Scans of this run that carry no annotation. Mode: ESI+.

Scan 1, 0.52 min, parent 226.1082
50-100%:
226.1103
5-20%:
82.0670 93.0550 105.0703 126.0564 128.9498 129.9819 147.0930 156.0788 167.0323 175.0991 202.1234 204.1106 207.0556 207.0823 208.0243 208.0890 209.9839 210.0765
0-5%:
121.0831 190.9859 224.1263

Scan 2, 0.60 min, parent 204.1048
50-100%:
158.1166
20-50%:
86.0951 98.0597 106.9954 107.0759 116.0546 118.0827 124.1154 125.0619 130.0566 152.9892 154.0528 156.1468 163.0709 170.0877 171.0605 179.0474 186.1156 202.1116
5-20%:
142.0901

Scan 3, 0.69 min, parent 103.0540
50-100%:
103.0535
0-5%:
77.0383

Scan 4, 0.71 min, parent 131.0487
50-100%:
103.0551
5-20%:
86.0951 108.1001 131.0492
0-5%:
90.9016

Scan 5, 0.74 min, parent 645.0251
50-100%:
209.0266 243.9370 274.9685 312.9323 316.0281 329.1022 373.0742 383.9839 429.9460 446.0107 458.8581 502.5506 528.0386 549.0085 570.8851 605.0102 641.5153 642.5466
20-50%:
197.0079 374.2165 421.1845 518.9446

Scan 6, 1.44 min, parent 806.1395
50-100%:
185.1153
20-50%:
644.0121
5-20%:
183.1109 186.1173 247.8384 269.1007 379.0441 467.4896 471.0963 556.8348 587.0211 622.0167 623.4896 627.5918 678.3596 693.8442 696.8318 698.8978 773.6153 784.0058
0-5%:
478.9744 521.0137

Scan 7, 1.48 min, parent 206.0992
50-100%:
188.0702
20-50%:
146.0595
5-20%:
132.0801 144.0823 147.0614 189.0740
0-5%:
118.0635 130.0629 143.0716 159.0839

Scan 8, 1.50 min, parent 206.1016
50-100%:
146.0608 188.0707
20-50%:
144.0808
5-20%:
118.0633 143.0721 147.0594 170.0586 189.0705
0-5%:
132.0785 142.0706 159.0894 161.0966 181.0279

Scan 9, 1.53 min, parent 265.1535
50-100%:
265.1545
20-50%:
165.1056
5-20%:
123.0919 126.9829 209.0623
0-5%:
148.0503 150.0210 166.1046 183.8948 204.0654 244.8224 263.1422

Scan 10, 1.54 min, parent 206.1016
50-100%:
188.0701
5-20%:
118.0638 144.0810 146.0594 159.0926 170.0627 189.0736
0-5%:
117.0620 132.0791 142.0643 143.0735 206.0999

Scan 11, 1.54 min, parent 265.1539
50-100%:
265.1526
20-50%:
165.1043
5-20%:
92.9490 115.9818 121.0664 123.9777 125.9944 204.0741 205.1327 208.9516 211.0226 230.9946 239.9750 252.0042
0-5%:
113.9634 160.0986 244.0227

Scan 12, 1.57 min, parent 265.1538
50-100%:
265.1545
5-20%:
112.9696 130.9812 165.1048 171.9989 200.9270 205.9631 207.0661 212.9230 212.9388 222.0615 239.9325 248.1471 250.1183
0-5%:
111.9695 162.9854 170.0252 173.0928

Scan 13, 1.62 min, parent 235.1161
50-100%:
190.1243
5-20%:
87.0656 98.0978 118.0718 119.0751 120.0787 120.9551 169.0020 180.0550 190.1017 191.1315 198.9053 202.8662 216.0847 218.0691

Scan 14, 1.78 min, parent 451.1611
50-100%:
237.0747
20-50%:
449.1899
5-20%:
176.0364 178.1026 209.0487 237.0198 253.0379 268.9258 286.0668 290.9926 319.0760 332.9613 337.9818 339.0178 344.1486 374.4434 381.8004 402.9784 405.1399 430.1304 434.1660 437.1140

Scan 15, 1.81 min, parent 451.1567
50-100%:
237.0729
5-20%:
163.0332 185.0661 195.0583 197.0836 219.0620 227.0618 233.0331 238.0640 254.9262 273.0986 314.9260 317.9653 332.1218 341.1232 350.0697 354.0975 357.7920 375.0927 378.9586 400.8158 417.1785

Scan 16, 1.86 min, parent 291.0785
50-100%:
289.0869 291.0813
5-20%:
100.9942 145.0692 151.0300 163.0287 168.0552 187.0370 192.9848 195.0540 203.1057 207.0473 211.0846 215.1158 221.0731 222.0129 231.0849 235.0330 246.1262 248.1430 251.0845 255.0738

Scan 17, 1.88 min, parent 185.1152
50-100%:
185.1146
5-20%:
79.0552 132.9794 139.0567 143.9613 144.9911 161.9436 163.9398 166.0480 181.9471
0-5%:
98.9868 113.9614 114.9707 125.9680 130.0462 138.0933 141.9588 142.8179 143.0279 156.0926 160.9783 170.9119

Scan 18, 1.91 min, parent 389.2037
50-100%:
389.2033
5-20%:
85.1015 89.0586 110.0731 146.0954 150.0854 177.0329 197.0571 219.1049 258.0359 275.0455 284.0083 302.1206 309.1018 345.1473 369.0139 369.1823 370.1569 384.9316 385.0479 387.1442 387.2379

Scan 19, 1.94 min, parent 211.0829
50-100%:
211.0842
5-20%:
96.0479 97.0630 98.9700 118.0943 123.0471 124.0771 126.0444 149.0233 160.8521 165.0919 186.9626 196.1222
0-5%:
143.9963 152.0685 153.0564 175.0979 183.0814 190.9980 196.0552 199.1025

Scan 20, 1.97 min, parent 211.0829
50-100%:
211.0799
20-50%:
154.0645
5-20%:
96.0434 102.9692 125.9826 126.0645 151.0999 175.0988 188.0590 195.1227 202.0863 207.0683
0-5%:
89.0615 149.0140 153.8759 168.9154

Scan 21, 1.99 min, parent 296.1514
50-100%:
296.1497
20-50%:
166.0896
5-20%:
84.0811 121.0649 130.0618 152.1409 158.9271 164.0708 183.0884 192.1022 201.0483 217.1090 232.1072 233.0667 243.0917 250.0956 251.1453 271.0202 273.1422 275.1342 294.0993 294.1339

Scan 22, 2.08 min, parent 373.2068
50-100%:
373.2098
5-20%:
86.0938 89.0602 129.1002 192.0994 216.1171 220.9052 230.9035 242.2312 256.1299 262.8723 269.9368 292.9454 294.1690 309.2801 311.0464 319.0509 326.9916 365.8595 369.7227 371.0440 371.1861

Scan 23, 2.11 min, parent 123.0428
50-100%:
123.0436
20-50%:
95.0506
5-20%:
105.0704 109.9466 117.0217 118.9441

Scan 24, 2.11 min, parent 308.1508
50-100%:
144.0639
20-50%:
188.0696 306.1325 308.1538
5-20%:
79.0567 113.9616 127.0410 145.0644 156.9787 183.0656 189.0717 192.0437 211.1122 224.9487 230.0699 236.0586 240.0553 243.0692 257.0948 262.1455 267.1174 292.1300

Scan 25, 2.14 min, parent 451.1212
50-100%:
451.1215
5-20%:
83.9592 168.0953 185.1261 189.1279 197.0449 199.0293 220.9231 250.1099 266.1119 269.1118 305.1474 321.1228 331.1721 339.2062 345.1034 349.7040 356.9650 370.1297 413.1156 448.2566 449.2001

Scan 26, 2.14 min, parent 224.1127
50-100%:
123.0540 180.0934 215.0761
20-50%:
101.0432 108.9173 117.0695 119.0511 124.0543 131.0828 140.0869 149.0060 150.0903 166.0530 177.0987 194.0800 200.0507 200.9747 205.0922 206.0773

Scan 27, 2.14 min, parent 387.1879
50-100%:
387.1863
5-20%:
97.0634 132.0684 162.0669 232.0858 233.0094 236.0955 259.1299 267.1674 269.1119 278.1177 297.1568 371.1457 377.1502 385.1756
0-5%:
199.0206 202.0870 224.9847 233.1357 310.1000 338.9536 340.9727

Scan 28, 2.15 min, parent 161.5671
50-100%:
139.0515
20-50%:
126.0452 145.0187
5-20%:
83.0124 101.0594 104.0298 119.0064 122.0416 135.0499 143.0474 148.0569 150.8125 152.0739 158.0443

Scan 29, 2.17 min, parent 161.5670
50-100%:
139.0516 148.0543
20-50%:
113.0349 126.0429
5-20%:
82.0195 82.9808 117.0358 121.9742 130.0484 135.0524 137.0115 139.1758 145.0124

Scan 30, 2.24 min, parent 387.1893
50-100%:
387.1890
5-20%:
297.1559
0-5%:
130.0834 159.0712 173.1214 180.0815 205.1916 211.1189 231.0618 250.9525 254.0762 259.1288 262.1458 265.1119 268.0798 295.1388 296.1286 298.1609 299.3440 335.1235 351.1822 369.1664

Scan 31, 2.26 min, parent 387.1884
50-100%:
387.1861
5-20%:
214.0748 371.2303 385.1920
0-5%:
97.0476 132.0705 157.0608 164.0764 197.1030 203.1814 216.0245 259.1259 264.0709 292.3312 297.1561 345.0351 348.6974 361.0694 362.0477 366.9907 369.1205 373.1361

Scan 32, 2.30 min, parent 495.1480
50-100%:
495.1480
5-20%:
375.2064 381.0509 493.2286
0-5%:
86.0941 103.0529 198.1219 213.0480 219.0849 235.0569 288.1433 299.0771 309.1471 331.0648 337.1719 375.1675 376.9904 395.1859 418.5125 433.0337 479.1335 490.9464

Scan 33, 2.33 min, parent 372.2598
50-100%:
327.2009 372.2549
5-20%:
86.0977 89.0637 133.0844 177.1077 183.1098 292.1165 328.2063 344.1138 354.0880
0-5%:
108.0777 127.1107 144.0937 151.0943 185.0479 199.1292 205.0126 243.0597 325.7485 335.7545 353.2304

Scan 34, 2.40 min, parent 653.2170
50-100%:
111.1162
20-50%:
309.1007
5-20%:
112.1193 127.1095 310.1067 311.0973 327.1097
0-5%:
83.0880 129.1278 358.1249 423.9903

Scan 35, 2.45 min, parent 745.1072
50-100%:
349.0949
20-50%:
220.9735 331.0880 419.0035 421.0042
5-20%:
202.9633 221.0195 238.9850 313.0791 332.0864 344.1372 347.0765 420.0097 742.1885
0-5%:
111.1186 168.8444 349.0086 393.2167 394.2019 418.7716 423.0249 483.0146

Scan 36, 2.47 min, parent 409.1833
50-100%:
409.1844
20-50%:
407.1883
0-5%:
160.0541 213.0768 407.1418

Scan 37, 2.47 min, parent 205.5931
50-100%:
161.0654 183.0784
20-50%:
139.0520 163.0278
5-20%:
100.9926 145.0191 152.0624 196.0903
0-5%:
126.0460 143.0139 171.1136 184.0806 186.0648 189.0399 198.1633 203.0608

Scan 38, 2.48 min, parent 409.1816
50-100%:
407.1890 409.1831
5-20%:
349.1829

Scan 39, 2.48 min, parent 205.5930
50-100%:
161.0648 183.0787
20-50%:
145.0173 163.0287 189.0450
5-20%:
100.9904 126.0445 139.0528 143.0023 148.0585 181.0414
0-5%:
117.0369 153.0629 163.1263 164.0302 174.0688 184.0819 196.0721

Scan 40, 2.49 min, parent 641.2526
50-100%:
371.2274
20-50%:
133.0857
5-20%:
89.0594 156.0113 177.1125 271.0321 372.2306

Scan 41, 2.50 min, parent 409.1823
50-100%:
407.1891
5-20%:
349.1838 409.1855

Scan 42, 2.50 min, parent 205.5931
50-100%:
161.0644 183.0777
20-50%:
139.0529 189.0407
5-20%:
100.9905 126.0429 145.0178 152.0596 163.0267 191.0472
0-5%:
109.0456 119.0006 156.0155 161.0352 164.0321 173.0722 174.0744 184.0794

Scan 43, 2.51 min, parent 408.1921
50-100%:
349.1839 408.1926
5-20%:
350.1880

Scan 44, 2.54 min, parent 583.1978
50-100%:
583.2031
5-20%:
163.0453 197.0947 210.1313 257.9690 260.1547 271.0380 283.0989 334.1181 367.1731 370.1382 430.0802 460.2289 463.2561 481.1652 481.2405 481.2784 483.2621 520.1638 567.2427 580.2169 581.2668

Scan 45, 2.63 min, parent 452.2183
50-100%:
452.2188
20-50%:
393.2088
5-20%:
394.2141

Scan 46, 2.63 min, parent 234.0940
50-100%:
234.0940
20-50%:
161.0665 205.0157
5-20%:
133.0813 139.0511 152.0575 160.0452 161.0323 162.0733 169.0549 174.0715 174.9729 181.0570 181.1351 182.0636 183.0053 183.0794 204.2354 205.0942 207.0516 212.0784 220.0640

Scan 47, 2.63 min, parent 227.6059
50-100%:
145.0177 183.0772 205.0914
20-50%:
161.0660 189.0422 207.0548
5-20%:
89.0617 107.0538 117.0358 121.0997 126.0472 131.0875 139.0529 143.9626 147.1135 152.0662 163.0319 179.0449 195.0555 196.0818 206.0904 221.0721

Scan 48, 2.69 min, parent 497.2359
50-100%:
497.2369
20-50%:
495.2416
0-5%:
117.0772 249.1181 251.0876 266.1043 277.0884 316.1523 355.0274 373.9999 451.8159 477.2098 495.1777

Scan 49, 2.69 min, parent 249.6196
50-100%:
227.1060
20-50%:
145.0176 161.0654 163.0298 183.0778 189.0441 205.0917 207.0546 233.0718
5-20%:
125.0387 139.0522 174.0740 181.0398 196.0858 206.0908 225.0666 234.0676
0-5%:
126.0441 187.0290 231.0534

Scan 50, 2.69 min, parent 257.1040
50-100%:
257.1053
20-50%:
138.0329 147.0371 182.0591
5-20%:
89.0609 116.9650 125.0267 160.0473 160.9869 179.0031 203.0748 205.0151 207.0153 235.0920 248.0352 249.0405
0-5%:
131.9559 139.0407 158.0460 181.8710 203.0176 235.0504

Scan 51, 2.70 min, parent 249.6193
50-100%:
227.1049
20-50%:
145.0185 161.0652 163.0289 183.0782 189.0440 205.0926 207.0535 233.0708
5-20%:
89.0596 139.0532 143.0005 174.0729 181.0408 190.0477 196.0855 208.0585 218.1021
0-5%:
234.0727

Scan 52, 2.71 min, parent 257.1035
50-100%:
257.1051
20-50%:
138.0324 147.0375 160.0452 204.0730
5-20%:
125.0278 132.9555 158.9711 160.9758 161.0466 179.0018 181.0614 182.0621 183.0567 203.0034 205.0159 226.0850 231.0298 235.0912 249.0409 251.0449
0-5%:
174.0374

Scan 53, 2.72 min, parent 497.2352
50-100%:
495.2414
20-50%:
497.2372
5-20%:
437.2352

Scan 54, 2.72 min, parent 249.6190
50-100%:
227.1053
20-50%:
161.0661 163.0294 189.0438 205.0903 207.0546 233.0691
5-20%:
139.0525 145.0178 152.0603 174.0756 183.0770
0-5%:
148.0566 164.8812 184.0838 196.0866 215.0608 218.1009 225.0616

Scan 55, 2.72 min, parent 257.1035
50-100%:
257.1054
20-50%:
147.0381 204.0747
5-20%:
89.0602 133.0197 138.0332 139.0529 146.0405 148.0386 160.0457 160.9935 161.0645 168.0520 182.0635 183.0786 187.0068 205.0203 205.0927 226.0851 234.0878 235.0934 249.0416

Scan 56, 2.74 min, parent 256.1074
50-100%:
256.1064
20-50%:
161.0655 183.0784 205.0918 227.1038
5-20%:
132.9750 139.0521 148.0628 155.0467 163.0609 165.0256 168.0534 177.0448 198.0504 207.0568 222.9735 225.0869 233.0724 237.0619 239.1209 247.0921 249.0494

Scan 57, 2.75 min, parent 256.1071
50-100%:
256.1100
20-50%:
138.0338 160.0438 161.0648 205.0935 227.1020
5-20%:
103.0767 119.0376 135.0801 139.0531 147.0388 152.0640 168.0535 182.0586 189.0433 204.0728 206.0949 218.1008 223.0982 225.0427 244.0636 251.0793

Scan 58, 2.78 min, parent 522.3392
50-100%:
503.3064 520.3329
20-50%:
89.0598 133.0860 177.1122 504.3097
5-20%:
221.1380 522.3381
0-5%:
87.0442 134.0898 265.1647 271.1315 309.1897 459.2807 505.3114

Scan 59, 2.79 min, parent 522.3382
50-100%:
503.3064 520.3332
20-50%:
89.0599 133.0861 177.1125 504.3098
5-20%:
221.1388 271.1316
0-5%:
87.0440 265.1649 309.1910 459.2804 505.3120 522.3380

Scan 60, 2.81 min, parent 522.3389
50-100%:
503.3066 520.3331
20-50%:
89.0597 133.0859 177.1121 504.3102
5-20%:
221.1386 271.1312 505.3110
0-5%:
87.0443 265.1650 309.1908 459.2813 522.3369

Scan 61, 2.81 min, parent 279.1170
50-100%:
147.0381 279.1172
20-50%:
89.0599 160.0451 182.0584 204.0738 205.0139 249.0389
5-20%:
116.9629 138.0323 139.0539 141.0273 160.9879 161.0497 174.0741 178.9980 182.0179 183.0627 205.0949 235.0901 247.0489 263.0486

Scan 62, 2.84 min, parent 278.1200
50-100%:
278.1226
5-20%:
84.9534 89.0625 133.0180 139.0517 147.0388 156.0419 160.0455 161.0668 163.0258 168.0531 174.0737 179.0355 181.0633 183.0863 233.0720
0-5%:
140.0306 182.0483 227.0958 236.0691 247.0386 261.1554

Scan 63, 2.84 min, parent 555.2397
50-100%:
553.2480 555.2404
5-20%:
437.2350 495.2423
0-5%:
189.0421 207.0529 281.1119 496.2515 553.1761

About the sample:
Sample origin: Homo sapiens
Acquired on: maXis impact HD
Run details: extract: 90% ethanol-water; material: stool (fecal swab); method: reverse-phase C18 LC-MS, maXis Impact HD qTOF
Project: American Gut Phase 1 - Metabolomics
Accession: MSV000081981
